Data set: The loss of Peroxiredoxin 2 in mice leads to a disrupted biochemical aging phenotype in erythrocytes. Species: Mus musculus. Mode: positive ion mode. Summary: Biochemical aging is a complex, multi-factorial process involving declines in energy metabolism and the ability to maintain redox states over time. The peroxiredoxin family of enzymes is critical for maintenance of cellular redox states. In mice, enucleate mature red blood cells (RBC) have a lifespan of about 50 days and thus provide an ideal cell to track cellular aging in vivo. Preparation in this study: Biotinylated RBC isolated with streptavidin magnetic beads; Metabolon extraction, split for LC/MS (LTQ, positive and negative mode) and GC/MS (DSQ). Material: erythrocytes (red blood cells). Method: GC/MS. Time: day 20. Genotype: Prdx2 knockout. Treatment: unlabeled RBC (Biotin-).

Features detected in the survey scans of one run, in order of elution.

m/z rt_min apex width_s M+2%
146.2 7.03 7.8e4 2 -
133.0 7.03 8.5e4 3 -
216.3 7.04 2.5e5 1 -
74.1 7.04 1.8e5 1 -
71.3 7.04 7.1e4 2 -
117.2 7.04 1.6e5 1 -
126.2 7.04 1.5e5 2 -
172.2 7.04 1.1e5 1 -
100.1 7.04 9.2e4 1 -
58.3 7.04 8.7e4 2 -
173.2 7.04 7.1e4 1 -
131.2 7.04 7.0e4 2 -
70.0 7.04 6.3e4 2 -
57.1 7.05 7.8e4 2 -
59.2 7.05 6.8e4 2 -
98.3 7.05 6.6e4 1 -
86.1 7.05 8.3e4 1 -
206.5 7.07 1.3e5 2 -
72.5 7.08 1.3e5 2 -
209.2 7.08 8.2e4 2 -
281.2 7.08 1.1e5 5 -
155.1 7.08 6.6e4 2 -
99.3 7.08 6.3e4 2 -
146.3 7.09 8.1e4 1 -
77.1 7.10 2.3e5 2 -
68.1 7.10 9.1e4 2 -
82.1 7.10 6.9e4 2 -
56.1 7.10 2.2e5 1 -
111.1 7.10 1.4e5 2 -
296.2 7.10 9.8e4 1 -
54.1 7.10 7.9e4 2 -
55.1 7.10 7.5e4 3 -
170.1 7.10 6.5e4 2 -
76.7 7.10 1.4e5 3 -
111.4 7.10 1.4e5 2 -
69.1 7.10 1.2e5 6 -
291.2 7.11 3.1e5 1 -
292.2 7.11 2.4e5 1 -
101.1 7.11 2.3e5 1 -
128.2 7.11 2.2e5 1 -
100.0 7.11 1.7e5 1 -
133.1 7.11 1.5e5 2 -
131.1 7.11 1.4e5 2 -
217.4 7.11 1.3e5 2 -
116.1 7.11 9.5e4 1 -
59.1 7.11 9.5e4 1 -
130.2 7.11 9.4e4 1 -
202.3 7.11 9.0e4 2 -
293.2 7.11 8.5e4 2 -
216.3 7.11 7.5e4 1 -
129.0 7.11 7.4e4 2 -
203.2 7.11 7.2e4 1 -
74.1 7.12 3.0e5 1 -
148.1 7.12 1.7e5 2 -
57.1 7.12 1.7e5 1 -
118.1 7.12 1.3e5 1 -
132.1 7.12 9.1e4 2 -
99.4 7.12 8.9e4 2 -
114.2 7.12 8.0e4 2 -
149.1 7.12 8.0e4 4 -
115.2 7.12 7.6e4 1 -
119.2 7.12 6.8e4 1 -
146.2 7.12 1.4e5 2 -
58.2 7.12 1.1e5 2 -
149.4 7.12 7.8e4 2 -
75.9 7.12 7.2e4 2 -
267.2 7.12 6.9e4 2 -
191.2 7.13 8.9e4 3 -
66.0 7.14 8.5e4 3 -
206.3 7.16 1.1e5 2 -
95.7 7.16 6.5e4 2 -
76.2 7.17 9.2e4 1 -
74.2 7.17 1.1e5 3 -
281.1 7.18 1.2e5 2 -
130.9 7.18 6.4e4 3 -
96.1 7.18 7.1e4 2 -
71.3 7.18 6.3e4 2 -
86.2 7.20 2.1e5 1 -
74.2 7.23 9.0e4 3 -
209.2 7.24 6.6e4 3 -
206.1 7.24 6.5e4 3 -
125.0 7.25 6.3e4 2 -
77.0 7.25 1.9e5 3 -
146.1 7.25 1.0e5 2 -
282.1 7.25 9.6e4 1 -
267.2 7.25 9.1e4 1 -
56.0 7.25 6.9e4 2 -
283.0 7.25 6.6e4 1 -
97.0 7.25 6.3e4 1 -
111.9 7.26 1.0e5 2 -
112.3 7.27 1.3e5 1 -
193.2 7.28 6.4e4 4 -
58.2 7.28 1.2e5 1 -
66.1 7.28 6.5e4 1 -
373.1 7.30 7.1e4 2 -
86.1 7.31 7.1e4 1 -
59.1 7.31 6.7e4 7 -
58.1 7.32 6.2e4 2 -
269.0 7.33 8.7e4 2 -
255.3 7.33 7.2e4 2 26
114.1 7.33 6.8e4 2 -
70.0 7.33 6.6e4 1 -
270.1 7.33 1.2e5 1 -
269.3 7.34 1.5e5 2 -
209.2 7.34 7.1e4 2 -
71.4 7.34 6.9e4 1 -
206.3 7.35 7.6e4 1 -
149.1 7.35 8.3e4 3 -
86.2 7.36 1.6e5 1 -
76.4 7.37 6.2e4 3 -
71.9 7.39 7.9e4 3 -
244.2 7.40 2.9e5 1 10
243.5 7.40 7.2e4 1 -
66.1 7.40 7.0e4 1 -
318.3 7.40 6.4e4 1 -
133.1 7.40 7.6e4 2 -
76.1 7.40 6.5e4 3 -
70.1 7.41 6.3e4 2 -
125.2 7.42 2.1e5 1 -
77.1 7.42 1.2e5 1 -
56.1 7.42 8.7e4 1 -
124.2 7.42 7.4e4 1 -
281.1 7.42 1.1e5 2 -
96.1 7.42 8.9e4 3 -
206.6 7.43 1.4e5 1 -
146.4 7.45 1.5e5 3 -
59.1 7.45 7.2e4 2 -
290.2 7.46 1.5e5 1 -
133.0 7.46 1.2e5 1 -
74.1 7.46 1.1e5 2 -
149.0 7.46 9.3e4 1 -
86.1 7.46 8.2e4 2 -
72.3 7.46 2.0e5 1 -
209.2 7.46 8.5e4 4 -
58.8 7.46 7.1e4 2 -
247.4 7.46 6.6e4 2 -
85.9 7.47 8.7e4 2 -
130.1 7.47 6.7e4 1 -
208.0 7.47 7.6e4 2 -
55.1 7.48 7.3e4 1 -
227.2 7.50 7.5e4 1 -
71.1 7.50 7.4e4 2 -
120.2 7.50 7.7e4 2 -
241.2 7.50 7.8e4 1 -
56.1 7.50 7.7e4 1 -
115.2 7.53 6.3e4 2 -
209.2 7.55 9.7e4 3 -
133.2 7.55 7.3e4 2 -
69.0 7.55 1.0e5 3 -
86.3 7.60 6.3e4 1 -
146.3 7.62 1.1e5 2 -
86.2 7.62 7.0e4 1 -
206.2 7.64 1.0e5 2 -
191.1 7.64 6.7e4 2 -
211.0 7.65 7.3e4 1 -
252.3 7.65 7.9e4 1 -
146.4 7.66 1.1e5 2 -
146.1 7.67 1.6e5 2 -
188.4 7.67 7.4e4 2 -
230.2 7.67 1.5e5 1 14
163.1 7.68 1.7e5 2 -
77.1 7.68 1.6e5 3 -
76.2 7.69 7.6e4 2 -
117.1 7.69 6.6e4 2 -
55.2 7.70 7.3e4 1 -
146.4 7.71 6.5e4 2 -
281.2 7.71 1.2e5 2 -
221.2 7.71 6.4e4 2 26
209.0 7.74 7.7e4 2 -
198.3 7.75 7.4e4 1 -
86.1 7.75 7.3e4 1 -
58.1 7.75 1.9e5 1 -
70.3 7.75 7.9e4 2 -
281.1 7.76 2.2e5 2 -
145.4 7.77 6.9e4 2 -
282.3 7.77 7.6e4 1 -
96.0 7.79 1.2e5 1 -
150.0 7.81 1.2e5 1 -
146.3 7.82 1.9e5 1 -
265.1 7.82 1.6e5 1 -
177.2 7.82 9.3e4 2 -
266.1 7.82 7.1e4 2 -
251.4 7.82 7.0e4 1 -
76.1 7.82 6.9e4 5 -
58.2 7.82 6.2e4 4 -
65.1 7.83 2.8e5 1 -
104.1 7.83 2.5e5 1 -
90.0 7.83 2.0e5 1 -
105.1 7.84 2.9e5 1 -
133.1 7.84 2.8e5 1 -
282.1 7.84 2.6e5 1 18
78.1 7.84 2.3e5 1 -
117.1 7.84 1.6e5 2 -
79.1 7.84 1.5e5 1 -
55.2 7.84 1.4e5 1 -
69.0 7.84 1.3e5 2 -
119.0 7.84 1.2e5 1 -
103.1 7.84 1.2e5 1 -
89.1 7.84 1.0e5 1 -
53.2 7.84 9.2e4 1 -
51.1 7.84 9.2e4 1 -
484.1 7.84 8.7e4 1 -
168.2 7.84 8.6e4 1 -
131.1 7.84 7.7e4 1 -
369.4 7.84 7.5e4 2 -
88.2 7.84 7.3e4 1 -
206.3 7.84 7.0e4 1 -
72.0 7.84 2.0e5 1 -
284.9 7.84 1.3e5 1 -
56.2 7.84 1.1e5 1 -
134.1 7.84 1.0e5 1 -
193.1 7.84 9.1e4 2 -
115.1 7.84 7.7e4 1 -
267.0 7.84 7.5e4 2 -
279.8 7.84 6.8e4 1 -
50.4 7.84 6.6e4 1 -
209.2 7.85 8.9e4 1 -
221.1 7.85 8.3e4 2 -
170.1 7.87 1.8e5 1 -
96.0 7.87 6.6e4 1 -
232.7 7.88 6.6e4 1 -
72.0 7.88 1.2e5 2 -
117.3 7.88 7.3e4 1 -
233.1 7.89 2.9e5 1 -
190.3 7.89 2.0e5 2 -
189.2 7.89 2.0e5 1 -
55.2 7.89 1.6e5 1 -
149.1 7.89 1.2e5 1 -
131.1 7.89 1.2e5 2 -
59.1 7.89 1.2e5 1 -
265.1 7.89 9.4e4 1 -
145.4 7.89 7.2e4 3 -
191.2 7.89 2.0e5 1 -
133.1 7.89 1.9e5 1 -
146.2 7.89 1.8e5 2 -
245.1 7.89 1.8e5 1 -
101.0 7.89 1.1e5 1 -
234.1 7.89 1.0e5 1 -
119.1 7.89 6.9e4 1 -
130.7 7.89 6.3e4 1 -
72.4 7.91 1.2e5 1 -
76.0 7.91 6.6e4 1 -
281.1 7.92 1.1e5 3 -
188.2 7.94 7.2e4 1 -
205.9 7.96 8.6e4 2 -
72.2 7.97 9.0e4 2 -
69.1 7.97 7.4e4 3 -
96.1 7.97 6.6e4 2 -
193.2 7.99 6.2e4 1 -
72.0 8.00 7.1e4 2 -
115.2 8.02 9.4e4 1 -
74.3 8.03 7.1e4 3 -
133.0 8.03 6.9e4 3 -
206.8 8.04 2.4e5 2 -
270.0 8.07 1.9e5 1 -
72.0 8.08 2.4e5 1 -
177.7 8.08 7.7e4 1 -
188.1 8.08 7.4e4 1 -
50.4 8.08 6.7e4 3 -
180.2 8.08 2.4e5 1 5
146.5 8.08 1.9e5 2 -
193.3 8.08 1.5e5 1 -
208.2 8.08 1.4e5 2 -
298.2 8.08 1.1e5 1 -
103.1 8.08 1.0e5 1 -
58.2 8.08 9.6e4 2 -
91.1 8.08 9.3e4 1 -
269.2 8.08 7.8e4 2 -
86.1 8.08 7.7e4 1 -
131.1 8.08 7.3e4 1 -
145.9 8.08 7.2e4 2 -
178.1 8.08 7.2e4 1 -
122.0 8.08 6.4e4 1 -
71.3 8.08 6.3e4 2 -
59.1 8.09 1.5e5 1 -
148.1 8.09 1.3e5 1 -
76.1 8.09 1.3e5 2 -
104.1 8.09 1.3e5 1 -
192.0 8.09 8.7e4 2 -
192.4 8.09 6.5e4 2 -
149.2 8.09 9.2e4 3 -
177.0 8.12 6.6e4 2 -
146.3 8.13 3.2e5 1 -
117.1 8.13 2.9e5 1 29
216.2 8.13 2.6e5 1 -
149.1 8.13 2.4e5 1 -
59.1 8.13 2.1e5 1 -
306.2 8.13 2.0e5 1 -
70.0 8.13 2.0e5 1 -
131.2 8.13 1.8e5 1 -
217.3 8.13 1.8e5 1 -
229.8 8.13 1.8e5 1 -
292.3 8.13 1.7e5 1 -
203.2 8.13 1.7e5 1 -
130.4 8.13 1.5e5 2 -
189.2 8.13 1.5e5 1 -
132.1 8.13 1.4e5 1 -
187.7 8.13 1.4e5 1 -
204.2 8.13 1.3e5 1 -
103.0 8.13 1.1e5 1 -
115.2 8.13 1.1e5 1 -
142.2 8.13 1.0e5 1 -
307.3 8.13 1.0e5 1 -
191.1 8.13 9.8e4 4 -
215.4 8.13 9.5e4 2 -
61.1 8.13 9.1e4 3 -
163.2 8.13 9.1e4 1 -
172.3 8.13 9.0e4 1 -
99.1 8.13 9.0e4 2 -
221.1 8.13 8.6e4 2 -
145.1 8.13 7.5e4 3 -
190.3 8.13 6.8e4 1 -
60.1 8.13 6.3e4 1 -
209.1 8.13 6.2e4 2 -
129.9 8.13 1.5e5 1 -
206.2 8.13 1.1e5 1 -
116.1 8.13 1.1e5 1 -
205.2 8.13 1.0e5 1 -
129.1 8.13 9.9e4 1 -
174.3 8.13 9.6e4 1 -
98.1 8.13 9.3e4 1 -
127.9 8.13 7.8e4 2 -
293.3 8.13 6.9e4 1 -
86.1 8.13 6.3e4 1 -
128.2 8.14 1.0e5 2 -
176.2 8.14 8.4e4 1 -
57.2 8.14 7.3e4 4 -
96.0 8.14 8.4e4 1 -
55.1 8.15 1.2e5 2 -
148.2 8.16 2.5e5 2 -
229.3 8.16 2.3e5 2 -
71.2 8.16 1.6e5 1 -
66.0 8.16 1.4e5 2 -
257.4 8.16 1.2e5 2 -
121.3 8.16 1.1e5 2 -
86.1 8.16 1.1e5 2 -
84.1 8.16 8.8e4 2 -
67.1 8.16 7.3e4 1 -
58.1 8.16 1.9e5 1 -
131.0 8.16 1.5e5 1 -
153.4 8.16 1.4e5 1 -
69.1 8.16 1.2e5 1 -
112.1 8.16 1.1e5 1 -
85.1 8.16 8.3e4 2 -
145.9 8.17 1.7e5 2 -
96.1 8.17 8.1e4 2 -
267.1 8.17 6.5e4 2 -
140.3 8.18 2.2e5 1 -
56.1 8.19 6.3e4 2 -
206.4 8.19 1.0e5 2 -
191.0 8.19 7.3e4 2 -
315.0 8.22 6.4e4 1 -
171.1 8.23 6.7e4 1 -
206.7 8.23 1.9e5 2 -
51.0 8.24 6.7e4 1 -
76.0 8.24 6.2e4 2 -
205.9 8.25 7.5e4 1 -
267.0 8.25 6.6e4 1 -
72.7 8.27 2.5e5 3 -
74.3 8.28 7.8e4 4 -
281.2 8.29 9.2e4 4 -
146.3 8.30 1.1e5 1 -
221.1 8.30 1.1e5 1 -
263.2 8.31 2.9e5 1 11
220.7 8.31 6.3e4 1 -
55.1 8.31 6.3e4 3 -
206.3 8.32 7.0e4 1 -
148.9 8.33 6.9e4 3 -
191.1 8.34 6.4e4 1 -
52.2 8.35 7.1e4 3 -
281.2 8.37 1.2e5 2 -
191.1 8.38 7.1e4 1 -
133.2 8.39 9.3e4 1 -
114.5 8.39 1.3e5 1 -
329.3 8.39 9.7e4 1 22
220.2 8.39 9.4e4 1 -
131.1 8.39 7.5e4 1 -
72.4 8.40 1.6e5 3 -
143.3 8.40 1.2e5 1 -
74.2 8.40 1.1e5 2 -
171.0 8.40 8.6e4 1 17
193.2 8.40 7.0e4 2 -
206.3 8.42 9.9e4 1 -
206.1 8.46 8.7e4 1 -
209.2 8.48 1.1e5 2 -
74.1 8.48 1.2e5 3 -
72.1 8.49 1.1e5 1 -
206.0 8.51 6.5e4 2 -
69.1 8.53 9.0e4 3 -
299.1 8.53 1.4e5 1 -
115.1 8.53 7.2e4 2 -
96.1 8.56 6.6e4 5 -
58.1 8.58 7.7e4 2 -
86.2 8.59 7.5e4 2 -
148.2 8.61 9.9e4 2 -
206.4 8.63 6.4e4 2 -
146.7 8.64 2.7e5 3 -
369.0 8.67 1.3e5 1 -
69.0 8.67 9.3e4 1 -
299.1 8.68 2.0e5 1 10
